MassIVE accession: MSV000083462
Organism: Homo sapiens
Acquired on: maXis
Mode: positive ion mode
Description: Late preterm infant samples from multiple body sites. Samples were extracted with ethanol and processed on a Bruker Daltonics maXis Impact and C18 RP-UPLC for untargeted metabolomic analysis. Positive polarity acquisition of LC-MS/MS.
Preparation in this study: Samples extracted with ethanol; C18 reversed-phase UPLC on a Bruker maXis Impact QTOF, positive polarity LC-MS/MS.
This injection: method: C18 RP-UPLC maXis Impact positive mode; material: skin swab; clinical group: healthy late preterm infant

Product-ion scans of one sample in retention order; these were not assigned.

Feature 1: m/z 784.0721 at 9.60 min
```text
1. 117.091=999
2. 505.343=985
3. 563.379=754
4. 389.256=699
5. 215.146=659
6. 447.298=645
7. 725.845=627
8. 621.424=613
9. 679.473=595
10. 337.102=586
11. 233.174=522
12. 622.429=454
13. 447.257=422
14. 738.510=409
```

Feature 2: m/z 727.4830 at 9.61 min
```text
1. 727.482=999
2. 725.839=165
3. 725.500=157
4. 337.113=62
5. 704.478=59
6. 87.044=41
7. 137.111=41
8. 704.983=40
9. 175.134=38
```

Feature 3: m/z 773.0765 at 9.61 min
```text
1. 505.340=999
2. 447.297=886
3. 389.259=811
4. 175.134=675
5. 621.426=621
6. 679.466=596
7. 563.381=563
8. 117.091=530
9. 157.105=436
10. 737.511=432
11. 506.350=321
12. 233.179=315
13. 115.075=308
14. 313.203=307
```

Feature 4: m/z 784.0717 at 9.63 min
```text
1. 175.135=999
2. 117.093=954
3. 447.300=948
4. 737.507=943
5. 389.257=926
6. 157.105=920
7. 679.485=892
8. 186.126=814
9. 621.426=814
10. 725.849=802
11. 337.107=775
12. 505.340=752
13. 563.388=612
14. 506.348=578
```

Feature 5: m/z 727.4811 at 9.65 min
```text
1. 727.482=999
2. 725.502=262
3. 725.841=232
4. 115.076=73
5. 505.345=71
6. 175.139=68
7. 704.980=66
8. 157.122=62
9. 117.092=58
10. 108.087=57
11. 371.236=51
12. 87.046=50
13. 233.185=47
```

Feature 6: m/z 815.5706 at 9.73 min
```text
1. 815.569=999
2. 337.110=41
3. 447.297=25
4. 215.147=20
5. 506.356=20
6. 505.341=19
7. 679.457=19
8. 621.429=16
```

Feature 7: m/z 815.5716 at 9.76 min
```text
1. 815.571=999
2. 621.430=24
3. 563.385=23
4. 505.342=19
5. 447.296=17
6. 337.109=15
7. 389.248=14
8. 737.513=13
9. 175.132=13
10. 186.127=12
11. 117.092=10
12. 795.553=10
13. 438.298=9
14. 622.439=9
```

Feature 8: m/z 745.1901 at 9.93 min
```text
1. 745.185=999
2. 744.849=682
3. 745.515=602
```

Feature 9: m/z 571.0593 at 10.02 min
```text
1. 571.056=999
2. 175.070=49
3. 307.105=43
4. 174.073=40
5. 261.138=40
6. 209.039=37
7. 232.114=37
```

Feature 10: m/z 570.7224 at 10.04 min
```text
1. 570.723=999
2. 174.073=90
3. 232.117=52
4. 203.055=48
5. 247.057=45
```

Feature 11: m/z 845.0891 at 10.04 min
```text
1. 845.094=999
2. 843.579=100
3. 447.290=31
4. 505.336=28
5. 389.257=27
6. 186.126=27
7. 621.420=24
8. 157.122=21
9. 622.424=20
10. 337.102=19
```

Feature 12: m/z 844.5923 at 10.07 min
```text
1. 844.589=999
2. 186.125=50
3. 337.111=48
```
